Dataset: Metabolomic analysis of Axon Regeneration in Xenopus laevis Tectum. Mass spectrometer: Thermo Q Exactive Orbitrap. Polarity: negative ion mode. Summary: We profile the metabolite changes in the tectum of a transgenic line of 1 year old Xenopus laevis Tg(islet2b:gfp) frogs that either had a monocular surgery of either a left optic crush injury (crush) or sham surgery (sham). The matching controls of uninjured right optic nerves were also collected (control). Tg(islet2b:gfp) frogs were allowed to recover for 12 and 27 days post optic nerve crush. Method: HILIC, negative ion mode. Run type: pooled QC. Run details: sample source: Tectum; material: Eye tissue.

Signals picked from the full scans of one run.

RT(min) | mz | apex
7.79 | 102.9476 | 7.7e4
7.79 | 144.9424 | 7.3e4
7.81 | 106.0399 | 5.7e5
7.81 | 80.9736 | 2.0e5
7.81 | 104.9527 | 9.1e4
7.83 | 116.9274 | 1.1e6
7.83 | 134.8937 | 9.1e5
7.83 | 105.0182 | 3.7e5
7.83 | 96.9589 | 2.8e5
7.83 | 194.9054 | 2.5e5
7.84 | 208.9343 | 2.3e5
7.84 | 210.9314 | 9.5e4
7.86 | 140.9852 | 3.3e5
7.86 | 105.9593 | 2.0e5
7.86 | 182.0220 | 1.2e5
7.86 | 156.0559 | 6.1e4
7.88 | 84.9499 | 1.6e5
7.88 | 193.9262 | 1.4e5
7.88 | 172.0838 | 1.1e5
7.90 | 189.9310 | 3.8e5
7.90 | 127.0003 | 2.2e5
7.90 | 192.9284 | 1.8e5
7.91 | 134.8937 | 8.5e5
7.93 | 82.9529 | 5.8e5
7.95 | 84.9499 | 2.3e5
7.95 | 172.0835 | 1.5e5
7.95 | 192.9283 | 1.5e5
7.97 | 106.0399 | 6.7e5
7.97 | 105.0182 | 4.1e5
7.97 | 75.0075 | 3.9e5
7.97 | 257.8193 | 1.5e5
7.97 | 255.8222 | 1.4e5
7.97 | 109.0396 | 8.8e4
7.97 | 169.8325 | 6.1e4
7.97 | 315.8336 | 5.8e4
7.97 | 154.9179 | 5.4e4
7.97 | 259.8164 | 5.1e4
7.98 | 144.9225 | 1.2e6
7.98 | 116.9274 | 1.2e6
7.98 | 115.9196 | 1.0e6
7.98 | 99.9246 | 4.9e5
7.98 | 194.9054 | 4.2e5
7.98 | 96.9589 | 4.0e5
7.98 | 117.9276 | 1.2e5
7.98 | 213.8795 | 7.1e4
7.98 | 167.8336 | 6.4e4
7.98 | 167.8360 | 6.1e4
7.98 | 114.9330 | 5.8e4
7.98 | 164.9468 | 5.7e4
7.98 | 195.9054 | 5.1e4
8.00 | 158.8459 | 7.6e5
8.00 | 138.8592 | 5.0e5
8.00 | 127.0003 | 2.5e5
8.00 | 156.0558 | 7.8e4
8.00 | 162.8418 | 6.5e4
8.00 | 205.8394 | 5.0e4
8.02 | 188.9713 | 1.0e5
8.02 | 104.9527 | 7.7e4
8.04 | 75.0075 | 3.1e5
8.04 | 129.0547 | 1.5e5
8.04 | 193.9262 | 1.3e5
8.05 | 96.9589 | 3.3e5
8.05 | 189.8575 | 1.4e5
8.05 | 172.0840 | 1.1e5
8.05 | 82.9707 | 7.3e4
8.07 | 158.8459 | 7.6e5
8.07 | 186.1031 | 5.3e5
8.07 | 187.8604 | 2.3e5
8.09 | 155.8733 | 5.2e5
8.09 | 214.1347 | 4.9e5
8.09 | 138.8592 | 4.8e5
8.09 | 210.0614 | 4.4e5
8.09 | 166.8325 | 3.8e5
8.09 | 256.0497 | 2.8e5
8.09 | 84.9500 | 2.5e5
8.09 | 135.9700 | 2.0e5
8.09 | 157.8717 | 1.8e5
8.09 | 258.0467 | 9.1e4
8.09 | 156.0558 | 7.4e4
8.12 | 106.0399 | 5.1e5
8.12 | 101.0232 | 5.9e4
8.14 | 129.0547 | 1.3e5
8.16 | 91.0111 | 6.0e4
8.18 | 138.8592 | 3.5e5
8.18 | 132.8694 | 6.0e4
8.18 | 162.8420 | 5.1e4
8.19 | 158.8460 | 6.3e5
8.19 | 189.9311 | 4.1e5
8.19 | 187.8605 | 2.5e5
8.19 | 128.9586 | 2.1e5
8.19 | 192.9284 | 1.7e5
8.19 | 188.9326 | 1.2e5
8.19 | 132.8695 | 6.1e4
8.19 | 82.9707 | 5.5e4
8.21 | 116.9274 | 7.5e5
8.21 | 105.0182 | 4.5e5
8.21 | 96.9589 | 2.5e5
8.21 | 193.9262 | 1.4e5
8.25 | 140.9852 | 3.9e5
8.25 | 135.9700 | 1.3e5
8.25 | 130.9563 | 1.0e5
8.26 | 115.9196 | 1.2e6
8.26 | 116.9274 | 1.1e6
8.26 | 208.9342 | 5.0e5
8.26 | 102.9557 | 2.4e5
8.26 | 210.9314 | 2.0e5
8.26 | 83.0238 | 1.1e5
8.26 | 113.9251 | 6.2e4
8.26 | 229.9522 | 5.7e4
8.26 | 195.9054 | 5.5e4
8.26 | 229.8746 | 4.9e4
8.28 | 129.0547 | 1.4e5
8.30 | 99.9246 | 8.4e5
8.30 | 134.8937 | 7.0e5
8.30 | 194.9054 | 3.9e5
8.30 | 136.8907 | 2.3e5
8.30 | 145.9227 | 2.1e5
8.30 | 116.9198 | 1.6e5
8.30 | 189.9206 | 1.4e5
8.30 | 179.8917 | 1.3e5
8.30 | 172.0836 | 1.1e5
8.30 | 172.0842 | 9.6e4
8.30 | 135.8938 | 8.4e4
8.30 | 142.9281 | 8.0e4
8.30 | 286.9123 | 7.7e4
8.30 | 146.9209 | 5.4e4
8.30 | 256.9196 | 5.3e4
8.30 | 90.9942 | 5.1e4
8.33 | 129.0547 | 1.2e5
8.35 | 104.9527 | 8.4e4
8.37 | 158.8460 | 6.3e5
8.37 | 138.8593 | 4.5e5
8.37 | 189.9311 | 3.8e5
8.37 | 128.9586 | 1.9e5
8.37 | 189.8576 | 1.9e5
8.37 | 173.0844 | 1.9e5
8.37 | 192.9284 | 1.5e5
8.37 | 128.8771 | 8.2e4
8.37 | 132.8695 | 7.0e4
8.37 | 123.9011 | 5.9e4
8.37 | 221.8004 | 4.8e4
8.39 | 182.8961 | 6.8e4
8.40 | 140.9852 | 3.7e5
8.40 | 83.0238 | 1.5e5
8.40 | 188.9712 | 1.2e5
8.42 | 82.9529 | 5.1e5
8.42 | 189.9311 | 3.1e5
8.42 | 84.9499 | 1.8e5
8.44 | 180.8990 | 1.6e5
8.46 | 106.0399 | 1.1e6
8.46 | 105.0182 | 5.2e5
8.46 | 93.0067 | 4.6e5
8.46 | 135.0749 | 3.5e5
8.46 | 109.0396 | 1.1e5
8.46 | 82.9707 | 7.2e4
8.46 | 103.0137 | 6.2e4
8.46 | 134.0350 | 6.1e4
8.46 | 145.0511 | 6.0e4
8.46 | 136.0507 | 6.0e4
8.46 | 107.0239 | 5.6e4
8.47 | 115.9196 | 5.4e5
8.47 | 193.9262 | 1.2e5
8.49 | 116.9274 | 8.7e5
8.49 | 140.9852 | 3.4e5
8.51 | 192.9284 | 1.4e5
8.51 | 272.9320 | 5.4e4
8.52 | 134.8650 | 1.1e6
8.52 | 158.8459 | 9.0e5
8.52 | 188.9712 | 1.2e5
8.52 | 157.8716 | 1.0e5
8.52 | 240.9109 | 9.1e4
8.52 | 174.8643 | 5.7e4
8.52 | 202.9484 | 5.5e4
8.52 | 258.0468 | 5.3e4
8.54 | 204.9437 | 1.0e6
8.54 | 136.8610 | 8.3e5
8.54 | 170.8702 | 5.9e5
8.54 | 105.9593 | 5.0e5
8.54 | 166.8324 | 4.7e5
8.54 | 138.8592 | 4.7e5
8.54 | 187.8605 | 4.0e5
8.54 | 186.1031 | 3.8e5
8.54 | 172.8672 | 3.7e5
8.54 | 155.8733 | 3.5e5
8.54 | 128.9586 | 2.3e5
8.54 | 189.8575 | 2.2e5
8.54 | 126.8800 | 1.8e5
8.54 | 173.0844 | 1.7e5
8.54 | 135.9700 | 1.4e5
8.54 | 188.9326 | 1.3e5
8.54 | 128.8771 | 1.1e5
8.54 | 218.9595 | 1.1e5
8.54 | 178.8149 | 1.0e5
8.54 | 184.8860 | 9.4e4
8.54 | 176.8167 | 8.7e4
8.54 | 191.9313 | 8.2e4
8.54 | 157.8704 | 7.9e4
8.54 | 156.0559 | 5.9e4
8.58 | 192.9284 | 1.2e5
8.58 | 130.9563 | 1.0e5
8.58 | 91.0153 | 7.1e4
8.59 | 105.0182 | 6.1e5
8.59 | 135.0749 | 3.6e5
8.59 | 99.9246 | 2.4e5
8.59 | 129.0547 | 1.6e5
8.59 | 80.9736 | 1.5e5
8.59 | 101.0232 | 6.8e4
8.59 | 91.0106 | 5.5e4
8.61 | 115.9196 | 7.6e5
8.61 | 208.9342 | 4.7e5
8.61 | 114.0163 | 3.3e5
8.61 | 136.8907 | 2.0e5
8.61 | 210.9313 | 1.8e5
8.61 | 121.0284 | 1.5e5
8.61 | 83.0238 | 1.3e5
8.61 | 178.0714 | 7.0e4
8.61 | 286.9123 | 6.6e4
8.61 | 92.9736 | 5.7e4
8.61 | 209.9338 | 5.0e4
8.63 | 116.9274 | 1.1e6
8.63 | 117.9276 | 1.2e5
8.63 | 145.9227 | 1.0e5
8.63 | 114.9330 | 5.5e4
8.63 | 150.8887 | 5.0e4
8.63 | 169.8328 | 4.8e4
8.65 | 144.9225 | 8.8e5
8.65 | 99.9246 | 2.2e5
8.65 | 179.8917 | 6.6e4
8.65 | 91.0138 | 5.2e4
8.66 | 187.8605 | 2.6e5
8.66 | 90.9905 | 6.7e4
8.66 | 91.0143 | 6.4e4
8.66 | 130.9826 | 5.1e4
8.66 | 90.9938 | 4.9e4
8.70 | 204.9438 | 1.2e6
8.70 | 158.8459 | 7.5e5
8.70 | 136.8610 | 5.6e5
8.70 | 170.8702 | 4.6e5
8.70 | 166.8325 | 3.8e5
8.70 | 187.8605 | 3.3e5
8.70 | 189.9310 | 3.2e5
8.70 | 172.8672 | 3.0e5
8.70 | 138.8592 | 2.6e5
8.70 | 189.8576 | 2.2e5
8.70 | 218.9595 | 2.0e5
8.70 | 155.8733 | 1.9e5
8.70 | 126.8800 | 1.4e5
8.70 | 180.8991 | 1.3e5
8.70 | 184.8860 | 1.1e5
8.70 | 128.8771 | 9.4e4
8.70 | 102.9476 | 7.6e4
8.70 | 157.8717 | 7.2e4
8.70 | 245.9474 | 7.0e4
8.70 | 144.9424 | 6.9e4
8.70 | 174.8642 | 5.5e4
8.70 | 159.9566 | 5.3e4
8.70 | 182.8961 | 5.1e4
8.70 | 103.9191 | 5.1e4
8.70 | 194.9148 | 4.9e4
8.72 | 208.0644 | 7.6e5
8.72 | 82.9529 | 6.7e5
8.72 | 105.9593 | 4.5e5
8.72 | 84.9499 | 2.4e5
8.72 | 258.0467 | 6.1e4
8.73 | 170.8325 | 4.4e5
8.77 | 134.8937 | 1.1e6
8.77 | 194.9054 | 6.8e5
8.77 | 208.9343 | 4.5e5
8.77 | 136.8907 | 3.3e5
8.77 | 165.8366 | 2.3e5
8.77 | 117.9276 | 1.5e5
8.77 | 135.8938 | 1.3e5
8.77 | 132.9225 | 1.3e5
8.77 | 213.8795 | 1.2e5
8.77 | 195.9054 | 1.0e5
8.77 | 229.8746 | 9.5e4
8.77 | 167.8337 | 8.8e4
8.77 | 150.8887 | 7.8e4
8.77 | 167.8359 | 7.2e4
8.77 | 142.9281 | 5.7e4
8.77 | 113.9251 | 5.3e4
8.77 | 210.9004 | 5.0e4
8.79 | 105.0182 | 6.0e5
8.79 | 102.9557 | 1.7e5
8.79 | 130.9563 | 1.6e5
8.79 | 159.8444 | 7.9e4
8.79 | 130.9826 | 7.5e4
8.79 | 132.9533 | 5.8e4
8.79 | 169.8329 | 5.2e4
8.80 | 91.0039 | 2.3e5
8.80 | 193.9262 | 1.2e5
8.82 | 158.8460 | 9.1e5
8.82 | 170.8702 | 5.1e5
8.82 | 166.8324 | 4.9e5
8.82 | 187.8605 | 4.5e5
8.82 | 189.8576 | 2.8e5
8.82 | 126.8800 | 1.7e5
8.82 | 180.8990 | 1.5e5
8.82 | 173.0844 | 1.3e5
8.82 | 128.8771 | 1.1e5
8.82 | 162.8350 | 1.0e5
8.82 | 172.0835 | 8.8e4
8.82 | 249.9419 | 8.5e4
8.82 | 186.8831 | 8.2e4
8.82 | 202.9484 | 7.9e4
8.82 | 178.8149 | 7.1e4
8.82 | 102.9476 | 6.7e4
8.86 | 106.0399 | 6.8e5
8.86 | 170.8325 | 5.1e5
8.86 | 83.0238 | 1.6e5
8.89 | 192.9284 | 1.4e5
8.89 | 220.8530 | 1.3e5
8.89 | 240.9109 | 1.2e5
8.89 | 222.8501 | 8.2e4
8.89 | 144.9424 | 7.3e4
8.91 | 188.9712 | 1.6e5
8.91 | 80.9736 | 1.3e5
8.91 | 109.0396 | 9.1e4
8.91 | 272.9319 | 6.2e4
8.93 | 105.0182 | 7.0e5
8.93 | 102.9556 | 1.7e5
8.93 | 129.0547 | 1.2e5
8.93 | 226.9658 | 8.4e4
8.93 | 213.8795 | 6.8e4
8.94 | 187.0093 | 9.4e4
8.96 | 160.8378 | 1.3e5
8.96 | 286.0812 | 9.7e4
8.96 | 258.0467 | 6.7e4
8.96 | 162.8418 | 6.6e4
8.96 | 156.0559 | 5.8e4
8.96 | 135.8937 | 5.1e4
8.98 | 158.8460 | 9.2e5
8.98 | 105.9593 | 6.4e5
8.98 | 136.8610 | 6.1e5
8.98 | 187.8605 | 4.7e5
8.98 | 161.8417 | 3.8e5
8.98 | 160.9535 | 3.5e5
8.98 | 186.1031 | 3.4e5
8.98 | 138.8592 | 3.4e5
8.98 | 163.8391 | 3.2e5
8.98 | 189.8576 | 3.0e5
8.98 | 210.0614 | 2.8e5
8.98 | 172.8672 | 2.5e5
8.98 | 235.0836 | 1.8e5
8.98 | 256.0496 | 1.7e5
8.98 | 84.9499 | 1.5e5
8.98 | 173.0844 | 1.5e5
8.98 | 126.8800 | 1.3e5
8.98 | 172.0836 | 1.3e5
8.98 | 193.9263 | 9.8e4
8.98 | 209.0678 | 9.0e4
8.98 | 178.8148 | 6.0e4
9.01 | 115.9196 | 1.2e6
9.01 | 116.9274 | 1.1e6
9.01 | 150.8882 | 1.0e5
9.03 | 105.0182 | 7.9e5
9.03 | 194.9054 | 7.7e5
9.03 | 136.8907 | 4.2e5
9.03 | 99.9246 | 3.3e5
9.03 | 159.9786 | 1.9e5
9.03 | 145.9227 | 1.8e5
9.03 | 117.9276 | 1.7e5
9.03 | 116.9197 | 1.7e5
9.03 | 130.9563 | 1.7e5
9.03 | 135.8938 | 1.5e5
9.03 | 132.9225 | 1.3e5
9.03 | 213.8795 | 1.2e5
9.03 | 195.9054 | 1.1e5
9.03 | 179.8917 | 8.3e4
9.03 | 130.9826 | 7.9e4
9.03 | 229.8746 | 7.8e4
9.03 | 148.9489 | 7.6e4
9.03 | 189.9206 | 7.6e4
9.03 | 114.9330 | 7.1e4
9.03 | 142.9281 | 7.1e4
9.03 | 113.9251 | 6.3e4
9.03 | 114.9876 | 6.2e4
9.03 | 158.9383 | 5.9e4
9.03 | 177.9024 | 5.1e4
9.03 | 137.8909 | 4.8e4
9.05 | 132.8992 | 6.3e4
9.08 | 83.0238 | 1.3e5
9.08 | 101.0232 | 6.9e4
9.10 | 105.0182 | 8.2e5
9.10 | 172.9935 | 7.2e5
9.10 | 106.0399 | 6.8e5
9.10 | 135.0749 | 3.6e5
9.10 | 114.0163 | 3.0e5
9.10 | 160.9753 | 2.1e5
9.12 | 129.0547 | 1.5e5
9.14 | 187.8605 | 4.0e5
9.14 | 189.8576 | 2.7e5
9.14 | 138.8592 | 2.7e5
9.14 | 162.8349 | 8.6e4
9.14 | 157.8718 | 5.5e4
9.14 | 156.0559 | 4.9e4
9.15 | 210.0615 | 2.1e5
9.15 | 155.8734 | 1.4e5
9.15 | 256.0497 | 1.3e5
9.15 | 187.0093 | 1.3e5
